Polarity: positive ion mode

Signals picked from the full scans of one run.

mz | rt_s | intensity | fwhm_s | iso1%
451.076 | 358 | 1.1e2 | 3 | 36
550.036 | 358 | 1.0e2 | 5 | -
294.027 | 358 | 9.2e1 | 2 | -
532.041 | 358 | 8.0e1 | 3 | -
489.133 | 358 | 7.0e1 | 4 | -
371.986 | 358 | 6.2e1 | 2 | -
586.081 | 358 | 5.2e1 | 4 | -
234.096 | 358 | 5.2e1 | 3 | -
573.039 | 358 | 3.8e1 | 3 | -
202.125 | 358 | 1.2e2 | 3 | -
459.123 | 358 | 1.1e2 | 4 | -
252.106 | 358 | 9.3e1 | 4 | -
186.969 | 358 | 8.5e1 | 7 | -
138.126 | 358 | 8.4e1 | 3 | -
552.035 | 358 | 5.7e1 | 4 | -
231.975 | 358 | 4.3e1 | 3 | -
460.134 | 358 | 4.1e1 | 2 | -
504.064 | 358 | 4.1e1 | 3 | -
527.039 | 358 | 3.7e1 | 3 | -
333.054 | 358 | 3.5e1 | 5 | -
545.056 | 359 | 1.1e2 | 3 | -
414.157 | 359 | 6.1e1 | 5 | -
231.970 | 359 | 3.9e1 | 5 | -
633.247 | 359 | 4.9e1 | 3 | -
407.084 | 360 | 6.3e1 | 3 | -
125.965 | 362 | 5.6e1 | 24 | -
100.959 | 362 | 3.9e1 | 8 | -
142.992 | 363 | 3.9e1 | 9 | -
130.967 | 366 | 3.7e1 | 43 | -
665.274 | 367 | 8.4e1 | 5 | -
142.986 | 368 | 4.8e1 | 8 | -
147.933 | 369 | 7.4e1 | 7 | -
149.024 | 369 | 4.7e1 | 53 | -
366.116 | 369 | 3.5e1 | 4 | -
599.124 | 370 | 1.4e2 | 4 | 24
191.143 | 370 | 5.1e1 | 4 | -
408.986 | 370 | 4.4e1 | 8 | -
186.978 | 371 | 7.1e1 | 5 | -
142.990 | 372 | 4.2e1 | 4 | -
116.964 | 373 | 3.8e1 | 7 | -
158.962 | 373 | 1.1e2 | 77 | -
503.323 | 374 | 4.4e1 | 4 | -
297.084 | 376 | 3.7e1 | 25 | -
677.274 | 377 | 6.8e1 | 7 | -
178.989 | 378 | 5.3e1 | 20 | -
140.993 | 378 | 9.2e1 | 13 | -
161.095 | 379 | 1.5e2 | 5 | -
179.106 | 379 | 1.3e2 | 3 | 18
737.156 | 379 | 1.0e2 | 2 | -
401.036 | 379 | 7.3e1 | 4 | -
431.068 | 379 | 5.4e1 | 4 | -
231.974 | 379 | 1.1e2 | 4 | -
189.090 | 379 | 9.4e1 | 3 | -
207.100 | 379 | 8.4e1 | 2 | -
163.112 | 379 | 8.2e1 | 3 | -
507.183 | 379 | 7.0e1 | 3 | -
596.121 | 379 | 5.4e1 | 4 | -
366.038 | 379 | 5.3e1 | 4 | -
395.042 | 379 | 5.2e1 | 4 | -
133.101 | 379 | 4.9e1 | 4 | -
233.969 | 379 | 4.7e1 | 3 | -
633.148 | 379 | 3.7e1 | 5 | -
281.043 | 379 | 3.6e1 | 5 | -
191.142 | 380 | 1.5e2 | 4 | 23
408.989 | 380 | 1.4e2 | 4 | 11
421.186 | 380 | 7.3e1 | 3 | -
725.262 | 381 | 7.0e1 | 3 | -
679.291 | 384 | 1.0e2 | 3 | -
125.963 | 384 | 5.5e1 | 5 | -
182.962 | 385 | 6.4e1 | 36 | -
139.985 | 385 | 6.6e1 | 4 | -
177.057 | 385 | 4.1e1 | 5 | -
615.116 | 386 | 4.2e1 | 3 | -
141.958 | 387 | 7.1e1 | 43 | -
559.201 | 387 | 6.6e1 | 6 | -
191.141 | 390 | 4.7e1 | 7 | -
649.278 | 390 | 8.0e1 | 5 | -
142.988 | 391 | 4.2e1 | 6 | -
140.995 | 393 | 8.6e1 | 12 | -
177.053 | 393 | 5.8e1 | 38 | -
177.055 | 393 | 4.6e1 | 3 | -
399.036 | 394 | 1.5e2 | 3 | 25
179.107 | 395 | 5.5e1 | 3 | -
161.097 | 395 | 3.8e1 | 3 | -
142.991 | 396 | 3.7e1 | 5 | -
186.975 | 397 | 8.5e1 | 4 | 14
649.278 | 397 | 3.9e1 | 5 | -
130.966 | 397 | 3.6e1 | 19 | -
125.965 | 398 | 7.2e1 | 104 | -
695.260 | 398 | 5.6e1 | 4 | 45
619.278 | 398 | 5.1e1 | 3 | -
601.262 | 398 | 4.7e1 | 4 | 54
495.224 | 398 | 6.9e1 | 5 | -
178.991 | 398 | 5.6e1 | 43 | -
182.963 | 398 | 5.3e1 | 4 | -
647.266 | 399 | 5.1e1 | 6 | -
493.089 | 400 | 8.2e1 | 4 | -
408.986 | 401 | 4.4e1 | 5 | -
112.016 | 404 | 1.2e2 | 13 | -
147.934 | 404 | 9.4e1 | 62 | -
